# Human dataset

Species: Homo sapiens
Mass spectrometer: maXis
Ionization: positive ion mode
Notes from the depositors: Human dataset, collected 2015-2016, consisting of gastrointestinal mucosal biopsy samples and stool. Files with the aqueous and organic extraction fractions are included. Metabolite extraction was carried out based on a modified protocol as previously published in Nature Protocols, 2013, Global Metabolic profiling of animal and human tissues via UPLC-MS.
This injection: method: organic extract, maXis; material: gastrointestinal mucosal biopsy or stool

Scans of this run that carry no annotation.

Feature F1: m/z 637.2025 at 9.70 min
147.094	8
239.008	8
295.062	3
336.970	37
337.973	5
393.023	41
394.027	7
469.041	9
525.095	41
526.098	10
581.149	100
582.151	32
583.152	6
637.201	33

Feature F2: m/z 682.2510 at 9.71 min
336.969	21
337.973	18
393.025	17
394.029	13
525.092	27
526.098	36
527.103	22
581.147	58
582.150	100
583.156	33
584.160	13
637.205	42
638.205	72
639.208	24

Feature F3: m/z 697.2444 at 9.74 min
184.052	3
239.016	3
393.031	5
525.109	4
526.106	4
581.165	13
582.172	6
583.164	3
637.220	15
638.223	7
659.197	100
660.200	24
661.205	2
677.204	3

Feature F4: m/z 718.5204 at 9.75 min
104.098	4
109.095	3
123.111	3
147.830	3
182.998	3
184.062	100
185.062	13
503.297	4
535.350	5
577.474	20
577.569	4
578.482	9
659.235	3
718.515	9

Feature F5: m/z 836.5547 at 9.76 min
146.972	11
184.061	100
185.064	9
203.164	8
265.278	4
341.284	5
507.321	5
577.474	5
650.465	6
651.485	5
653.499	6
655.517	6
775.473	5
836.556	11

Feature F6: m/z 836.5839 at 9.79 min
138.048	5
146.976	14
184.068	100
185.071	7
186.075	5
282.274	5
502.309	7
578.485	5
651.506	6
653.525	7
655.538	6
833.557	6
834.570	9
836.581	8

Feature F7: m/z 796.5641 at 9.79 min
124.997	4
146.978	8
184.068	100
185.071	8
604.509	4
625.495	7
626.507	3
627.509	3
655.543	13
656.545	12
657.551	3
749.480	5
786.577	4
787.570	4

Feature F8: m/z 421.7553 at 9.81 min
124.996	59
130.996	31
157.012	29
163.012	100
165.020	25
169.008	37
170.992	52
181.019	29
184.069	70
184.979	52
185.007	38
189.003	52
195.015	30
334.158	33

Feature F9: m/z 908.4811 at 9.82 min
151.113	12
184.072	17
193.027	10
244.986	10
283.012	38
283.989	13
305.974	100
306.973	24
308.974	10
309.005	12
337.268	32
604.521	17
629.539	10
908.484	51

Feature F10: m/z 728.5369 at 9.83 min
155.004	9
263.235	11
294.308	16
306.270	9
307.291	21
337.265	100
338.271	43
339.280	41
340.290	10
365.294	14
390.262	8
392.285	19
393.288	8
587.521	9

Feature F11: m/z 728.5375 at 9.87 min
177.159	9
184.068	17
292.291	9
294.308	9
307.290	8
337.265	100
338.268	13
339.281	21
340.281	10
363.279	7
390.268	10
392.282	29
393.282	10
587.523	13

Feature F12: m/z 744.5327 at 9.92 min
95.084	7
109.097	6
146.975	8
184.069	100
185.073	8
263.230	8
265.247	7
267.255	6
337.262	7
506.361	6
603.517	66
603.601	9
604.521	46
605.528	9

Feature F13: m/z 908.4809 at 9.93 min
151.105	7
184.069	17
189.889	7
246.894	8
283.009	8
303.978	8
305.973	100
306.975	15
341.298	7
502.310	10
603.513	18
682.223	7
729.309	8
908.480	34

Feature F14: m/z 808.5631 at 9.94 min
124.997	4
146.979	84
184.070	100
185.071	4
465.223	5
603.518	19
604.523	10
625.501	41
626.503	19
627.513	5
749.491	37
750.493	16
751.498	7
808.562	51

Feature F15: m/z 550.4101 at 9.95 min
107.047	8
155.009	12
227.035	8
339.157	8
378.400	100
378.461	9
379.403	22
381.417	10
396.412	40
397.410	16
506.350	16
507.357	8
532.398	7
550.408	18

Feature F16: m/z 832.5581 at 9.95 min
146.978	32
184.069	100
185.073	10
341.297	10
478.313	8
627.517	11
647.597	8
649.501	15
650.492	10
773.489	14
774.491	8
776.494	8
786.617	8
832.568	21

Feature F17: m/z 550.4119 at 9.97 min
142.021	6
183.053	6
268.989	6
334.168	8
378.403	100
379.403	24
396.412	31
476.377	7
503.317	7
506.354	28
507.349	9
532.399	15
533.397	6
550.409	12

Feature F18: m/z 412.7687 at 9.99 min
106.993	13
111.079	19
124.996	16
163.012	30
165.030	13
166.059	16
180.955	12
184.075	13
319.187	65
323.213	17
337.199	100
338.200	14
339.206	13
355.207	19

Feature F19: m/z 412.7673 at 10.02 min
109.098	18
124.997	21
162.939	12
163.011	30
163.039	18
184.069	33
187.040	12
319.187	65
323.217	17
337.194	100
338.199	22
339.211	24
341.229	28
355.207	19

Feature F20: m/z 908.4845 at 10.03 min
104.103	14
184.069	32
246.901	15
283.015	27
303.981	13
305.973	100
306.974	40
307.979	14
337.263	17
603.524	11
604.521	12
629.540	14
808.572	11
908.479	36

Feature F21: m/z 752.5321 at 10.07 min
95.082	19
121.095	16
129.049	13
133.100	12
159.113	13
175.142	14
184.068	100
185.071	25
361.263	67
362.263	41
363.276	23
392.281	48
613.527	14
697.454	14

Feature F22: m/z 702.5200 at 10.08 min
121.098	5
124.994	9
184.067	100
185.070	11
279.257	7
313.263	14
314.264	7
339.278	41
340.285	11
364.243	9
390.264	6
561.498	9
563.524	7
564.517	6

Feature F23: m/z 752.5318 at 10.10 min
107.084	21
121.097	19
133.099	21
184.067	100
185.072	40
189.157	24
203.170	26
307.289	30
361.263	88
362.267	39
392.280	28
577.503	19
613.531	30
697.459	22

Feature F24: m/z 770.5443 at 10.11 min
95.084	5
119.084	5
146.978	9
184.068	100
185.068	11
310.302	5
332.285	6
341.292	19
342.296	6
627.516	22
628.518	6
629.530	43
630.531	20
631.534	7

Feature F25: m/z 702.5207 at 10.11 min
121.097	15
184.068	100
185.069	13
266.276	7
284.286	8
306.292	7
311.250	8
313.266	8
339.279	55
340.283	12
364.249	8
561.509	14
562.504	7
563.517	19

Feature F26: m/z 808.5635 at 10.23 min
146.979	100
147.981	3
184.070	36
465.226	5
603.518	26
604.524	11
605.527	3
625.501	60
626.505	24
627.507	8
749.491	48
750.492	22
751.496	6
808.562	67

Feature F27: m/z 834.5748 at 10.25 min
146.979	50
184.070	100
631.540	8
649.500	12
650.503	10
651.518	23
652.516	9
653.526	9
773.489	16
774.489	16
775.509	21
776.503	9
832.561	16
834.581	26

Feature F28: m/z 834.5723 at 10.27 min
146.979	24
184.069	100
629.532	10
649.497	10
651.517	15
652.521	6
652.580	7
773.490	8
775.505	11
776.512	6
777.523	7
777.579	9
832.561	9
834.573	13

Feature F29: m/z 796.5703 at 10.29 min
135.111	3
146.978	5
184.069	100
185.071	7
186.074	4
604.523	5
625.493	4
655.545	17
656.550	14
749.492	4
750.483	3
786.581	4
794.574	3
796.580	5

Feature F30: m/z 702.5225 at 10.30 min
137.126	11
177.135	15
184.069	100
185.073	20
248.249	11
279.259	26
313.264	46
314.272	19
337.262	15
339.281	77
340.287	21
390.262	14
563.522	21
564.551	11

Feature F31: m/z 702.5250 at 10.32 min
135.116	12
184.069	100
257.250	12
265.250	19
313.266	18
339.280	61
340.280	14
364.245	15
390.261	14
561.508	22
562.509	17
563.523	14
564.525	19
658.470	12

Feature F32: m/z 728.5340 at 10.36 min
149.129	12
184.068	15
307.292	13
308.289	17
337.263	100
338.266	26
339.275	15
340.278	14
364.253	7
365.291	9
392.280	18
394.286	7
587.518	8
589.529	7

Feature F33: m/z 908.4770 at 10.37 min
104.105	11
146.979	10
184.068	18
188.032	11
245.966	11
283.012	20
305.969	100
306.967	20
307.970	10
337.261	16
454.298	10
535.245	10
604.507	10
908.475	25

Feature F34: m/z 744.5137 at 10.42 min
109.096	6
175.139	6
184.065	100
185.065	9
263.229	6
306.266	7
339.274	5
415.929	5
538.506	5
603.500	72
604.502	36
605.516	6
606.526	5
683.462	10

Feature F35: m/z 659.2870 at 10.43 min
126.048	7
135.082	7
138.046	7
144.061	8
198.142	8
204.080	8
264.259	6
274.952	7
276.014	6
353.172	6
375.852	7
457.408	6
531.948	6
659.286	100

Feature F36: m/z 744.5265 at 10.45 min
95.083	5
109.094	5
163.147	6
184.067	100
185.069	11
310.300	6
337.265	5
536.492	5
603.512	53
604.516	32
605.525	15
606.536	5
683.470	6
742.535	6

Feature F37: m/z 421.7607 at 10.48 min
124.997	43
155.012	29
170.995	33
173.010	39
174.989	62
181.027	38
181.052	38
184.072	100
185.008	56
189.004	47
195.066	28
198.998	31
199.025	36
334.168	26

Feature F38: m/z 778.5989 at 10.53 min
146.987	30
184.081	100
185.082	17
264.277	12
339.301	11
361.280	17
387.305	28
388.299	12
392.304	15
520.523	12
591.553	13
599.523	16
639.592	12
723.516	12

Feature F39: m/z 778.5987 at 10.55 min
146.986	31
164.017	9
184.079	100
185.084	14
361.282	12
387.302	29
392.307	12
467.273	9
577.536	17
591.554	17
597.498	13
599.516	17
639.587	14
723.517	14

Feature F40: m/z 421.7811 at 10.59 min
125.005	30
145.000	26
163.022	40
171.001	100
174.997	31
184.080	61
184.994	25
187.031	27
189.013	51
191.011	25
199.011	51
211.033	32
334.182	36
341.210	25

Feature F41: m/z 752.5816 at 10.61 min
97.068	14
184.081	100
186.085	26
203.186	16
269.239	22
294.329	20
307.314	19
361.288	95
362.286	18
363.302	86
390.321	19
392.304	22
393.311	17
577.538	23

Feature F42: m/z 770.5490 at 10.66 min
146.980	6
163.144	4
184.069	100
194.997	4
332.289	5
339.281	6
341.296	11
627.522	9
628.519	5
629.535	33
630.537	20
631.535	6
711.478	4
770.553	7

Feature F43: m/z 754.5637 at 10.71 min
107.085	8
133.100	6
146.980	8
184.072	100
185.073	7
294.318	9
307.295	15
361.270	28
362.275	8
363.286	41
364.291	20
389.304	7
392.289	15
393.291	7

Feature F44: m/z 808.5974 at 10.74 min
125.001	2
146.985	53
184.078	100
185.081	2
465.251	3
603.546	15
604.551	5
625.527	32
626.531	14
627.536	4
749.523	23
750.525	12
751.529	2
808.596	36

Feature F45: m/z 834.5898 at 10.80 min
146.981	36
184.073	100
185.077	12
204.086	15
629.552	6
650.514	6
651.525	22
652.530	12
652.587	7
653.539	9
775.515	25
776.524	6
832.573	7
834.587	21

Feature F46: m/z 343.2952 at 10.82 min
95.071	6
98.984	12
104.108	7
108.086	7
140.117	6
155.083	6
159.016	6
166.069	7
184.078	100
184.989	8
188.021	6
189.168	7
264.276	47
265.282	19

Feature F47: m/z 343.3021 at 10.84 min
74.009	11
98.988	11
102.100	13
104.112	11
110.109	11
125.003	11
137.140	12
165.171	12
166.067	13
184.083	100
225.110	11
243.289	13
264.281	95
265.282	15

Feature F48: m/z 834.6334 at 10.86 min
146.989	23
184.082	100
204.100	6
629.576	10
630.584	6
649.538	6
651.559	18
652.562	13
653.567	7
773.536	6
775.557	19
775.625	6
776.558	8
834.632	18

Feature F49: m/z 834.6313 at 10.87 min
146.989	27
184.082	100
185.086	8
204.097	6
629.573	7
649.538	6
650.545	5
651.560	19
652.565	8
653.566	5
775.554	16
776.623	5
832.610	5
834.626	25

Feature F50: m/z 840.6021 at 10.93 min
146.990	6
184.081	100
185.083	12
203.184	5
305.992	7
341.321	7
579.554	6
653.569	7
654.575	7
655.588	37
656.590	25
657.587	8
778.634	6
837.723	5

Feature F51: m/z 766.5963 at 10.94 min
184.080	100
185.083	10
279.281	10
341.316	24
361.287	14
362.290	9
395.319	10
578.542	18
627.549	33
628.551	13
629.570	22
709.538	13
763.615	15
766.591	10

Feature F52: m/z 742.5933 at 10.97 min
125.003	5
146.986	7
184.080	100
185.085	7
267.273	4
306.289	8
308.306	4
339.299	4
603.550	36
604.556	7
605.566	35
683.516	19
684.521	4
742.602	10

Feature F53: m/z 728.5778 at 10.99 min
149.136	13
184.081	35
185.082	10
307.307	35
337.285	100
338.287	46
339.298	50
340.298	11
392.303	22
542.500	17
587.554	14
588.555	11
589.568	32
590.573	13

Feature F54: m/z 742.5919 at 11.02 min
97.102	5
125.005	4
146.987	8
184.079	100
185.083	8
265.262	5
267.277	5
341.315	8
603.551	34
604.552	9
605.565	36
683.521	11
684.516	5
742.593	7

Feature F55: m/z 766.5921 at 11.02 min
123.120	14
145.105	16
146.987	27
164.013	21
184.079	100
267.276	13
330.294	14
341.317	24
361.282	14
627.547	36
628.555	20
629.566	50
707.518	15
766.584	26

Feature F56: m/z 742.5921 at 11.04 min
95.088	6
109.104	7
125.005	5
146.986	14
184.080	100
185.082	5
265.261	5
341.312	5
603.553	29
604.555	11
605.568	45
606.574	7
683.519	12
742.592	10

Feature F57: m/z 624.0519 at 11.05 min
289.955	3
393.983	4
413.990	5
476.006	3
478.004	7
540.022	14
558.032	4
622.049	100
624.047	3

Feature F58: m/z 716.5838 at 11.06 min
184.080	100
252.278	26
253.281	7
264.278	98
265.281	26
282.287	13
339.301	13
506.508	11
507.514	7
518.510	32
519.515	18
520.525	9
536.520	24
537.522	9

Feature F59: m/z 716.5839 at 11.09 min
184.079	34
252.276	24
264.277	100
265.280	22
272.268	5
282.288	12
283.288	4
506.505	8
518.507	23
519.509	14
520.520	7
536.516	19
537.521	8
698.575	7

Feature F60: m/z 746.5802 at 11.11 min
109.103	4
125.002	4
184.077	100
185.081	6
265.256	9
267.272	6
308.299	6
339.295	3
603.543	8
604.545	6
605.557	72
606.560	37
607.563	8
744.598	4

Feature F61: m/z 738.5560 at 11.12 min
146.983	3
184.077	43
185.081	14
264.278	4
414.212	4
486.348	3
537.532	4
576.504	3
577.498	4
683.500	4
734.566	4
735.583	4
736.575	4
738.556	100

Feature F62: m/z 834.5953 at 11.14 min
146.983	76
184.074	100
185.077	7
204.086	8
629.550	18
630.550	15
651.531	53
652.533	33
653.539	14
775.523	47
776.527	24
777.526	12
832.577	7
834.594	66

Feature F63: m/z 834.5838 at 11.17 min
146.981	89
184.072	100
185.073	9
204.084	9
629.540	23
630.540	11
649.508	7
651.522	83
652.520	31
653.530	7
684.635	9
775.512	41
776.520	23
834.583	95

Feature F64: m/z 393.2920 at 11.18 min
110.044	5
130.997	13
148.989	6
149.022	100
150.024	12
158.996	6
167.032	5
174.992	7
184.074	8
185.011	10
191.017	5
264.261	6
309.214	5
393.296	10

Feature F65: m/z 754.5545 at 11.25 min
109.101	8
163.144	8
184.070	100
185.073	7
289.244	8
294.311	7
307.292	25
361.265	21
362.265	7
363.282	68
364.285	22
389.295	7
392.282	21
613.539	14

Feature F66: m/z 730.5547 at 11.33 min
184.078	100
185.082	7
186.085	3
263.245	3
307.309	3
308.304	4
313.280	4
337.280	22
339.293	12
340.298	3
341.311	3
392.302	7
589.573	3
591.553	4

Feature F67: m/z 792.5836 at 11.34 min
123.120	4
135.122	4
184.078	100
185.083	22
186.084	7
247.251	5
265.262	7
267.274	4
339.297	5
341.312	9
352.292	6
605.562	73
606.566	33
607.571	9

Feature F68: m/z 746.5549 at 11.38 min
109.099	4
123.115	3
124.997	2
184.070	100
185.073	7
265.247	7
267.262	4
308.289	5
339.284	3
341.297	3
603.522	3
605.536	79
606.540	33
607.542	9

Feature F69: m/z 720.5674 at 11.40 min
184.069	100
185.073	11
266.277	5
272.252	2
284.286	4
285.292	2
520.491	3
538.506	15
539.506	8
556.516	4
720.568	5

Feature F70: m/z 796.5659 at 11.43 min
146.978	11
184.069	100
185.071	6
264.262	4
518.474	3
591.516	5
592.519	3
607.540	6
613.494	5
614.504	5
655.544	10
656.551	4
737.486	5
738.490	4

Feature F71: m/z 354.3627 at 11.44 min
98.969	6
103.095	7
105.064	11
124.998	6
148.081	7
164.894	6
183.105	8
228.227	7
257.212	7
261.081	8
269.155	7
284.287	53
284.321	12
354.363	100

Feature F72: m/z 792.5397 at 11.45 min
109.096	5
184.069	100
185.072	8
186.072	6
264.258	6
265.245	11
267.261	9
339.278	8
341.293	8
352.272	6
354.288	5
605.531	90
606.535	46
607.538	13

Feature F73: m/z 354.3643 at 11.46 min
116.104	4
141.992	5
145.011	5
147.082	4
184.069	9
216.182	4
219.132	4
230.133	4
240.265	5
265.265	5
284.290	46
284.705	5
285.297	7
354.365	100

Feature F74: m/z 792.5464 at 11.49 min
146.980	5
184.070	100
185.073	12
186.074	6
264.261	6
265.247	9
267.264	8
339.281	5
341.297	6
352.278	12
604.521	5
605.536	94
606.538	45
607.540	14

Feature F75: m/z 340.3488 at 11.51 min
109.060	9
114.087	9
135.118	10
172.160	10
173.928	10
190.091	10
225.118	9
228.225	11
242.247	9
248.242	11
251.907	11
322.344	10
338.329	9
340.347	100

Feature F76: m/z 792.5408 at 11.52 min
109.097	4
184.069	73
185.072	8
186.073	4
265.244	8
267.261	9
339.282	5
341.298	8
352.276	5
518.482	4
605.532	100
606.536	37
607.541	12
655.550	4

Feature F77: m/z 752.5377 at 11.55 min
184.069	100
185.071	12
186.074	6
265.247	5
307.290	6
361.263	14
362.267	7
363.282	35
364.282	6
389.296	8
392.281	6
607.540	5
608.544	10
749.578	6

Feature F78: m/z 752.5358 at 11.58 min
124.995	5
184.069	100
185.072	11
307.290	8
361.266	14
362.266	9
363.281	24
364.284	8
392.281	13
606.533	5
607.539	7
608.540	5
611.521	5
613.533	6

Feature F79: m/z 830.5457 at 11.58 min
138.052	12
144.062	6
146.979	18
184.069	100
185.071	11
186.071	4
204.082	24
282.269	5
300.284	4
605.545	4
629.534	5
651.516	14
666.617	7
775.501	17

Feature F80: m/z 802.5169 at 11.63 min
146.979	16
184.070	100
185.074	4
313.268	4
597.480	5
619.453	20
620.460	8
621.467	4
622.471	3
743.445	11
744.450	3
745.459	2
800.601	4
802.518	13

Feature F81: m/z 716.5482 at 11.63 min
184.071	100
185.073	5
264.264	34
272.252	5
282.274	5
339.282	10
340.289	5
506.465	5
518.492	6
519.488	4
575.511	5
577.507	10
578.509	8
579.527	6

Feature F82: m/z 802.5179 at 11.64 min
124.997	5
146.979	10
184.070	100
185.074	8
487.211	3
598.477	3
615.525	2
619.457	10
620.456	6
621.472	4
743.444	8
744.450	2
745.449	3
802.517	8

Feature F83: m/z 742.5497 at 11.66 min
95.085	3
109.099	3
124.998	5
149.129	3
184.070	100
265.248	5
267.264	4
308.289	5
339.284	4
341.298	4
603.518	11
604.522	7
605.537	64
606.542	10

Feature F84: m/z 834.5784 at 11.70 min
124.998	7
146.978	47
184.070	100
185.075	7
186.077	7
204.082	8
629.537	16
630.540	7
651.517	36
652.521	15
775.508	26
776.507	14
777.514	6
834.580	36

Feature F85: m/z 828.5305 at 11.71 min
98.981	4
146.979	24
184.070	100
185.072	5
186.074	4
204.084	4
605.535	4
623.480	4
645.471	31
646.470	16
689.628	7
769.462	18
770.467	7
828.531	24

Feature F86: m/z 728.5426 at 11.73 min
95.082	15
97.061	18
121.098	17
175.150	19
184.071	100
279.270	17
292.296	16
337.266	55
338.268	14
339.284	33
340.288	20
361.266	15
363.273	15
392.285	23

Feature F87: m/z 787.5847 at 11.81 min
124.997	3
184.071	100
185.073	10
186.075	2
605.536	15
606.538	4
787.584	2

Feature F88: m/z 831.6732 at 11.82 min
146.979	19
184.070	100
185.074	8
186.073	3
629.540	3
645.468	3
646.471	4
651.515	13
652.527	5
747.500	3
770.455	2
775.510	7
776.511	3
828.533	3

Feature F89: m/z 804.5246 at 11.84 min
124.998	4
146.978	18
184.068	100
185.071	8
599.485	4
603.511	2
621.465	12
622.465	3
623.476	2
625.496	3
745.451	6
746.458	3
749.484	5
804.527	7

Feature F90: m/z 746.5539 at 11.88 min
124.997	2
135.113	3
184.070	100
185.072	6
265.247	3
267.262	2
308.287	3
341.297	3
603.519	5
604.521	2
605.533	48
606.537	21
607.540	6

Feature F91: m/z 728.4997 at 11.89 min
146.979	31
184.069	100
337.266	14
338.270	7
362.274	6
363.275	7
523.459	13
525.456	7
545.439	17
546.444	6
587.514	5
669.430	13
670.430	5
728.500	24
